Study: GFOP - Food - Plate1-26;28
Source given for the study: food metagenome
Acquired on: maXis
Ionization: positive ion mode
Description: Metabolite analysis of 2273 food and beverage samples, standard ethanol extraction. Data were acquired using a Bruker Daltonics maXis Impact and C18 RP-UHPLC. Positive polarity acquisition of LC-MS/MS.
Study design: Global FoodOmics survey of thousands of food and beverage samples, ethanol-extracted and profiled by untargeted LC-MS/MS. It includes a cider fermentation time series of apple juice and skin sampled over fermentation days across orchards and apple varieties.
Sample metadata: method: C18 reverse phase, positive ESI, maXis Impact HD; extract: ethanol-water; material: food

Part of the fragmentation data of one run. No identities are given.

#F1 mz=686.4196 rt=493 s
137.060(0.04)
283.266(0.26)
284.269(0.06)
333.243(0.03)
334.250(0.02)
355.227(1.00)
356.231(0.18)
357.234(0.03)
683.404(0.03)
686.418(0.29)

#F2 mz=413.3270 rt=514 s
123.043(0.08)
131.051(0.09)
135.044(0.82)
136.046(0.06)
149.048(0.05)
161.064(0.05)
290.267(0.06)
339.201(0.11)
411.270(0.06)
413.326(1.00)

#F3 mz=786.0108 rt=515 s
89.060(0.05)
124.999(0.03)
133.086(0.16)
137.061(0.04)
144.079(0.03)
177.113(0.09)
184.075(0.90)
185.078(0.05)
305.157(0.04)
311.297(1.00)
312.298(0.20)
393.210(0.03)
437.238(0.04)
481.268(0.05)
525.285(0.04)
527.390(0.03)
569.308(0.03)
722.455(0.03)

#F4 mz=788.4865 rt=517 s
89.061(0.06)
133.087(0.10)
177.112(0.04)
184.074(0.69)
185.078(0.04)
311.296(0.75)
312.302(0.22)
393.212(0.03)
437.240(0.04)
481.267(0.05)
525.292(0.03)
527.405(0.03)
569.320(0.03)
785.483(0.05)
785.978(0.04)
786.483(0.03)
786.983(0.03)
788.484(1.00)

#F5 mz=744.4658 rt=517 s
89.060(0.04)
133.087(0.10)
177.115(0.05)
217.109(0.02)
261.130(0.03)
305.157(0.05)
311.297(0.64)
312.300(0.17)
375.209(0.03)
393.210(0.04)
437.237(0.06)
481.264(0.04)
525.291(0.03)
741.399(0.03)
741.454(0.03)
741.957(0.04)
742.444(0.03)
744.457(1.00)

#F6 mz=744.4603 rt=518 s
89.062(0.05)
133.086(0.07)
155.070(0.03)
177.111(0.02)
261.135(0.03)
311.296(0.77)
312.301(0.18)
313.306(0.03)
393.211(0.04)
437.244(0.05)
481.274(0.04)
525.293(0.03)
527.393(0.03)
697.358(0.02)
741.451(0.07)
741.958(0.03)
742.455(0.03)
744.459(1.00)

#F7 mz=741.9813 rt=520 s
89.059(0.05)
133.087(0.13)
175.096(0.03)
177.112(0.06)
287.151(0.03)
305.160(0.04)
311.297(1.00)
312.300(0.27)
313.304(0.04)
331.186(0.03)
349.190(0.03)
393.211(0.04)
419.228(0.03)
437.234(0.06)
481.265(0.06)
483.368(0.02)
525.291(0.02)
527.393(0.03)

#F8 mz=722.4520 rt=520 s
89.060(0.03)
133.087(0.12)
177.116(0.03)
217.107(0.02)
287.152(0.03)
311.297(0.68)
312.299(0.16)
313.305(0.03)
365.107(0.03)
393.213(0.04)
437.240(0.03)
481.266(0.03)
527.395(0.02)
700.434(0.03)
719.444(0.05)
719.944(0.04)
720.442(0.04)
722.445(1.00)

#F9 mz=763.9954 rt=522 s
89.059(0.05)
133.086(0.12)
175.099(0.02)
177.112(0.05)
184.075(0.09)
287.151(0.02)
311.297(1.00)
312.301(0.24)
313.300(0.02)
349.185(0.02)
365.108(0.03)
393.211(0.03)
437.240(0.04)
481.263(0.04)
615.444(0.02)
760.498(0.08)
761.498(0.03)

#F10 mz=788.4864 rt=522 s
89.061(0.03)
133.087(0.09)
177.113(0.06)
184.075(0.80)
185.077(0.07)
261.131(0.03)
311.297(0.83)
312.300(0.20)
313.302(0.03)
393.215(0.03)
437.242(0.03)
481.262(0.03)
525.291(0.03)
766.471(0.05)
785.475(0.05)
785.989(0.04)
786.479(0.03)
788.485(1.00)

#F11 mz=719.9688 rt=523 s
87.045(0.02)
89.060(0.10)
133.086(0.10)
155.073(0.03)
177.113(0.03)
243.122(0.02)
261.131(0.03)
287.151(0.04)
311.297(1.00)
312.300(0.21)
313.305(0.04)
331.181(0.02)
349.186(0.02)
365.107(0.02)
393.209(0.03)
437.241(0.04)
716.471(0.09)
717.467(0.05)

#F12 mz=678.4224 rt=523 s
89.061(0.03)
133.086(0.06)
155.071(0.02)
243.127(0.02)
267.271(0.04)
311.296(0.75)
312.300(0.18)
313.304(0.04)
375.199(0.02)
437.231(0.03)
481.263(0.05)
483.368(0.02)
565.306(0.02)
675.405(0.05)
675.906(0.05)
676.422(0.04)
676.460(0.05)
678.421(1.00)

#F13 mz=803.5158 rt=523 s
133.088(0.03)
184.075(0.03)
283.263(0.03)
284.268(0.04)
311.297(0.19)
312.299(0.05)
365.108(0.01)
481.257(0.01)
722.435(0.02)
722.951(0.02)
723.438(0.01)
744.459(0.02)
744.960(0.02)
745.466(0.01)
766.472(0.01)
766.973(0.01)
767.473(0.01)
803.517(1.00)

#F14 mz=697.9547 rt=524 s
89.061(0.03)
133.086(0.07)
155.073(0.03)
177.114(0.04)
243.127(0.02)
267.270(0.02)
283.267(0.04)
287.145(0.02)
311.232(0.03)
311.297(1.00)
312.301(0.25)
313.304(0.02)
365.113(0.02)
393.209(0.03)
437.240(0.04)

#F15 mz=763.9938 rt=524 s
89.060(0.05)
133.087(0.11)
177.116(0.04)
184.075(0.08)
305.161(0.03)
311.297(1.00)
312.300(0.27)
313.305(0.05)
365.109(0.03)
393.213(0.02)
437.239(0.04)
481.261(0.03)
678.921(0.03)
703.494(0.03)
760.494(0.70)
761.500(0.30)

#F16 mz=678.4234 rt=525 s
87.045(0.03)
133.087(0.08)
155.071(0.02)
175.096(0.02)
177.115(0.02)
261.129(0.02)
267.266(0.03)
305.159(0.02)
311.296(0.84)
312.301(0.15)
313.302(0.02)
365.110(0.04)
437.233(0.04)
481.262(0.02)
675.411(0.06)
675.907(0.02)
676.448(0.02)
678.419(1.00)

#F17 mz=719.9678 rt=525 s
87.043(0.02)
89.062(0.05)
123.116(0.02)
133.087(0.13)
177.114(0.06)
217.109(0.03)
243.122(0.02)
305.160(0.03)
311.297(1.00)
312.300(0.23)
313.303(0.07)
349.186(0.02)
365.108(0.03)
393.215(0.03)
437.237(0.04)
656.402(0.03)
716.466(0.64)
717.472(0.33)

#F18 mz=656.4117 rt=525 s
95.087(0.03)
133.089(0.06)
155.074(0.03)
177.112(0.02)
287.149(0.03)
311.297(0.61)
312.302(0.23)
365.107(0.03)
477.297(0.02)
653.896(0.04)
654.392(0.04)
656.407(1.00)

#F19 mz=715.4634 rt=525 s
89.060(0.01)
111.048(0.01)
133.088(0.02)
177.112(0.01)
283.265(0.02)
284.269(0.02)
285.277(0.01)
311.296(0.20)
312.299(0.03)
365.110(0.01)
393.209(0.01)
656.409(0.01)
678.421(0.02)
678.923(0.01)
715.464(1.00)

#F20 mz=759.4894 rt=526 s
89.060(0.07)
133.086(0.08)
177.114(0.07)
184.073(0.42)
283.269(0.09)
284.266(0.04)
311.235(0.05)
311.297(1.00)
312.299(0.18)
481.269(0.04)
678.416(0.14)
700.437(0.06)
700.929(0.09)
722.452(0.11)
722.945(0.10)
723.452(0.07)
723.949(0.07)
759.493(0.89)

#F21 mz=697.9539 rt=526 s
89.061(0.04)
133.087(0.09)
177.110(0.03)
199.099(0.02)
243.128(0.03)
261.133(0.03)
267.269(0.02)
311.297(1.00)
312.303(0.19)
375.207(0.02)
437.245(0.02)

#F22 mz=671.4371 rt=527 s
311.295(0.27)
312.297(0.07)
365.107(0.02)
634.396(0.03)
671.437(1.00)

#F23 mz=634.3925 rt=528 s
89.061(0.05)
133.087(0.04)
261.140(0.04)
311.298(0.60)
312.297(0.15)
313.302(0.05)
437.234(0.06)
631.375(0.05)
631.435(0.05)
631.891(0.05)
632.377(0.05)
634.393(1.00)

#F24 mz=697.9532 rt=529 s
89.058(0.07)
133.085(0.10)
177.111(0.05)
243.123(0.06)
283.226(0.06)
283.266(0.89)
284.269(0.19)
311.239(0.05)
311.297(1.00)
312.298(0.19)
365.106(0.07)

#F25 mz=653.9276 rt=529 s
89.061(0.08)
133.086(0.07)
311.295(1.00)
312.302(0.24)
337.104(0.07)
439.023(0.06)

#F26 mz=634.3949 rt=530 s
133.089(0.05)
137.061(0.09)
311.258(0.07)
311.298(0.52)
312.298(0.13)
365.108(0.08)
631.390(0.06)
631.449(0.17)
632.444(0.09)
634.393(1.00)

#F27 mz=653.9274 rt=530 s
133.087(0.06)
203.054(0.04)
283.264(1.00)
284.269(0.16)
311.296(0.42)
312.301(0.09)

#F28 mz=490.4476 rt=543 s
338.286(0.05)
352.303(0.10)
365.103(0.07)
406.353(0.10)
488.321(0.16)
490.444(1.00)

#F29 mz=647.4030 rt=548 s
311.296(0.42)
312.303(0.08)
365.104(0.06)
647.400(1.00)

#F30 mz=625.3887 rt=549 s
311.296(0.02)
393.971(0.03)
413.979(0.02)
455.991(0.03)
475.997(0.03)
477.991(0.05)
540.010(0.12)
558.019(0.04)
622.032(1.00)
623.035(0.25)
625.388(0.05)

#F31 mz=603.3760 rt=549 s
133.088(0.02)
177.113(0.02)
203.052(0.03)
311.296(0.36)
312.301(0.09)
365.108(0.10)
603.374(1.00)

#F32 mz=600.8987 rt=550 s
89.060(0.05)
99.045(0.03)
133.088(0.05)
177.115(0.03)
203.051(0.03)
311.296(1.00)
312.298(0.20)
313.308(0.03)
365.107(0.09)
423.350(0.03)
479.246(0.03)

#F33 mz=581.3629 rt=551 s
83.086(0.01)
267.267(0.01)
299.175(0.01)
311.251(0.02)
311.297(0.36)
312.300(0.08)
313.303(0.01)
349.181(0.01)
365.111(0.01)
435.228(0.02)
437.232(0.01)
479.249(0.01)
581.361(1.00)

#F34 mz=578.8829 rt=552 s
109.101(0.03)
111.045(0.03)
133.088(0.06)
311.295(1.00)
312.302(0.24)
313.302(0.04)
349.182(0.03)
391.193(0.03)
435.229(0.04)
507.280(0.03)
523.275(0.03)

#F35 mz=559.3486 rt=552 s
133.089(0.01)
311.297(0.32)
312.300(0.07)
313.303(0.01)
365.114(0.01)
391.196(0.02)
393.213(0.01)
479.249(0.01)
557.395(0.01)
559.348(1.00)

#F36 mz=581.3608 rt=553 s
137.060(0.07)
177.116(0.09)
203.052(0.07)
311.296(1.00)
312.300(0.24)
313.310(0.08)
365.105(0.11)
581.361(0.29)

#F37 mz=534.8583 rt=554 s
89.061(0.04)
109.099(0.04)
133.087(0.06)
203.050(0.05)
311.247(0.05)
311.297(1.00)
312.299(0.27)
365.110(0.11)
533.279(0.04)

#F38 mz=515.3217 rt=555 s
133.087(0.02)
137.062(0.03)
311.222(0.02)
311.296(0.35)
312.301(0.05)
313.299(0.01)
513.371(0.02)
515.322(1.00)

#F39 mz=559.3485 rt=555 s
133.087(0.15)
137.059(0.06)
311.297(1.00)
312.298(0.37)
313.306(0.07)
559.349(0.18)

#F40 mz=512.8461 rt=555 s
89.060(0.06)
137.060(0.06)
311.297(1.00)
312.299(0.24)
511.299(0.08)

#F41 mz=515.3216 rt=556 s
133.084(0.04)
311.298(0.44)
312.299(0.09)
515.323(1.00)

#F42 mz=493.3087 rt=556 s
311.297(0.26)
312.297(0.07)
365.109(0.11)
493.309(1.00)

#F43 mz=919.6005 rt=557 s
133.086(0.01)
311.296(0.06)
312.300(0.05)
313.305(0.01)
915.644(0.01)
916.651(0.01)
919.601(1.00)

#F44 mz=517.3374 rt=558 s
311.297(0.43)
312.302(0.12)
515.320(0.04)
515.824(0.02)
517.339(1.00)

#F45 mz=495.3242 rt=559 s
137.060(0.10)
311.297(0.37)
312.300(0.14)
495.324(1.00)

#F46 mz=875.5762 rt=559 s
133.086(0.01)
137.063(0.01)
184.071(0.02)
311.297(0.07)
312.298(0.04)
313.301(0.01)
365.109(0.02)
875.575(1.00)

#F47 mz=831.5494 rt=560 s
311.298(0.03)
312.299(0.02)
365.108(0.01)
831.549(1.00)

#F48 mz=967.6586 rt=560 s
133.087(0.02)
311.297(0.17)
312.302(0.10)
313.299(0.01)
365.105(0.02)
831.545(0.09)
832.522(0.03)
832.564(0.03)
963.622(0.03)
963.717(0.04)
964.634(0.05)
964.721(0.02)
965.641(0.02)
967.660(1.00)

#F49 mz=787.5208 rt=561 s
184.074(0.63)
185.078(0.04)
311.297(0.03)
312.298(0.02)
787.522(1.00)

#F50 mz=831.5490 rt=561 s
133.089(0.03)
177.113(0.03)
184.075(0.11)
311.296(0.38)
312.300(0.08)
365.107(0.04)
831.547(1.00)

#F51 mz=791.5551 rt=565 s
125.001(0.02)
184.074(0.68)
185.077(0.05)
311.297(0.05)
312.301(0.04)
313.303(0.02)
788.530(0.03)
788.621(0.02)
789.620(0.02)
791.553(1.00)

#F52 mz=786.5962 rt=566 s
184.075(1.00)
185.080(0.05)
311.297(0.26)
312.298(0.07)

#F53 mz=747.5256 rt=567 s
184.077(0.03)
311.297(0.03)
312.301(0.04)
313.303(0.02)
365.105(0.03)
603.536(0.04)
604.544(0.02)
605.551(0.02)
743.497(0.01)
744.496(0.06)
745.490(0.02)
747.526(1.00)

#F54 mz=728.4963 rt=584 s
311.294(0.07)
312.302(0.06)
337.102(0.05)
365.112(0.06)
728.500(1.00)

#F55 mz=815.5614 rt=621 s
115.073(0.03)
117.092(0.05)
175.130(0.03)
184.032(0.03)
184.074(0.52)
185.077(0.03)
365.108(0.09)
389.232(0.03)
447.297(0.03)
505.334(0.04)
563.373(0.03)
621.425(0.04)
622.412(0.03)
679.465(0.07)
680.464(0.03)
737.502(0.03)
795.546(0.04)
815.564(1.00)

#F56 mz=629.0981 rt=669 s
342.224(0.03)
389.250(0.05)
409.775(0.04)
438.296(0.04)
447.284(0.04)
467.317(0.06)
496.334(0.03)
505.334(0.05)
563.376(0.03)
629.097(1.00)

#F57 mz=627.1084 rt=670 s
190.905(0.07)
203.049(0.09)
365.108(0.09)
389.251(0.08)
438.293(0.09)
447.295(0.09)
505.313(0.08)
541.010(0.08)
542.020(0.07)
563.375(0.08)
624.037(1.00)
625.038(0.16)

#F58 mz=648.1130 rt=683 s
117.091(0.04)
175.135(0.05)
215.147(0.05)
365.111(0.08)
409.271(0.05)
438.283(0.05)
447.299(0.07)
563.384(0.05)
648.112(1.00)

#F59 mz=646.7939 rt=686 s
99.082(0.65)
233.175(0.42)
331.216(0.39)
365.107(0.95)
389.255(0.56)
438.295(1.00)
447.293(0.95)
496.839(0.42)
563.391(0.63)
621.423(0.48)
644.578(0.40)

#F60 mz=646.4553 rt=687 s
175.134(0.41)
244.164(0.42)
331.211(0.57)
365.110(0.81)
380.248(0.62)
389.258(0.94)
409.263(0.94)
409.768(0.43)
438.287(0.48)
447.296(0.56)
467.318(0.68)
475.294(0.70)
481.320(0.46)
505.342(0.55)
563.373(0.55)
603.410(0.53)
621.432(0.71)
632.084(1.00)

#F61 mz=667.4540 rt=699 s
313.203(0.04)
365.111(0.13)
380.243(0.03)
417.251(0.04)
423.273(0.03)
451.280(0.03)
452.287(0.04)
467.303(0.04)
475.285(0.03)
505.339(0.05)
506.334(0.05)
563.385(0.03)
651.764(0.04)
667.451(1.00)

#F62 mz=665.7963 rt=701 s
157.104(0.59)
186.126(0.51)
331.207(0.53)
365.106(0.77)
371.239(0.47)
380.244(1.00)
389.257(0.46)
447.299(0.61)
467.309(0.58)
475.291(0.50)
496.335(0.46)
505.337(0.65)
533.332(0.70)
621.424(0.56)
651.434(0.56)
651.773(0.70)
652.101(0.75)

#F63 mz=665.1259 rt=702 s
117.090(0.29)
157.122(0.29)
175.135(0.30)
313.199(0.34)
365.110(1.00)
394.246(0.33)
409.773(0.30)
438.292(0.50)
447.293(0.29)
467.311(0.50)
481.315(0.28)
496.334(0.39)
505.343(0.67)
533.335(0.27)
563.373(0.28)
621.436(0.34)
651.438(0.42)
663.445(0.33)

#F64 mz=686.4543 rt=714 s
365.111(0.05)
417.245(0.04)
452.283(0.04)
467.310(0.04)
510.335(0.07)
533.334(0.03)
539.351(0.03)
591.363(0.04)
670.786(0.05)
671.120(0.05)
671.440(0.04)
686.452(1.00)

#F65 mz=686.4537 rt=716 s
90.976(0.03)
365.105(0.03)
394.245(0.03)
423.267(0.04)
447.296(0.03)
452.294(0.05)
452.788(0.03)
475.289(0.04)
481.312(0.04)
496.341(0.03)
505.331(0.03)
510.312(0.04)
533.336(0.03)
591.375(0.03)
649.413(0.05)
671.122(0.04)
683.441(0.03)
686.452(1.00)

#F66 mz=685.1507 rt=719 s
117.091(0.22)
313.199(0.23)
342.225(0.19)
365.109(0.38)
380.243(0.26)
389.252(0.24)
467.313(0.25)
496.335(0.22)
496.834(0.22)
559.521(0.27)
560.538(0.30)
615.496(1.00)
616.505(0.27)
670.792(0.53)
679.461(0.19)
683.443(0.24)

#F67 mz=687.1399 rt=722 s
117.094(0.02)
365.104(0.04)
447.294(0.02)
467.315(0.03)
525.343(0.02)
554.372(0.03)
563.378(0.02)
685.440(0.35)
687.139(1.00)

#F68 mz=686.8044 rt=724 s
135.001(0.03)
203.056(0.03)
351.731(0.04)
389.260(0.04)
409.274(0.05)
438.796(0.05)
447.299(0.03)
467.316(0.05)
686.803(1.00)

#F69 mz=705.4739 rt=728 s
365.107(0.15)
394.247(0.07)
417.251(0.08)
452.279(0.05)
475.287(0.05)
481.308(0.13)
510.836(0.06)
568.372(0.06)
641.529(0.05)
687.473(0.05)
690.132(0.10)
690.465(0.12)
705.472(1.00)

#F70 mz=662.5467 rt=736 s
383.317(0.12)
439.374(0.24)
461.362(0.24)
467.416(0.17)
495.446(0.18)
662.545(1.00)

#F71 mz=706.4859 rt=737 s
186.127(0.04)
226.957(0.05)
365.107(0.08)
706.484(1.00)

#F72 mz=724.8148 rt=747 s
365.103(0.10)
452.285(0.08)
539.348(0.08)
649.406(0.07)
685.443(0.19)
686.437(0.09)
706.802(0.08)
709.475(0.09)
709.808(0.08)
722.475(0.09)
724.810(1.00)

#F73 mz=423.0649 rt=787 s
90.976(0.04)
158.962(0.03)
185.043(0.26)
186.051(0.03)
203.053(0.75)
204.058(0.09)
365.106(1.00)
366.109(0.15)
367.101(0.04)

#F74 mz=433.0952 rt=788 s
90.977(0.37)
158.964(0.35)
162.050(0.05)
184.889(0.12)
185.040(0.22)
203.053(0.46)
204.053(0.04)
226.950(0.25)
267.046(0.07)
365.105(1.00)
366.104(0.15)
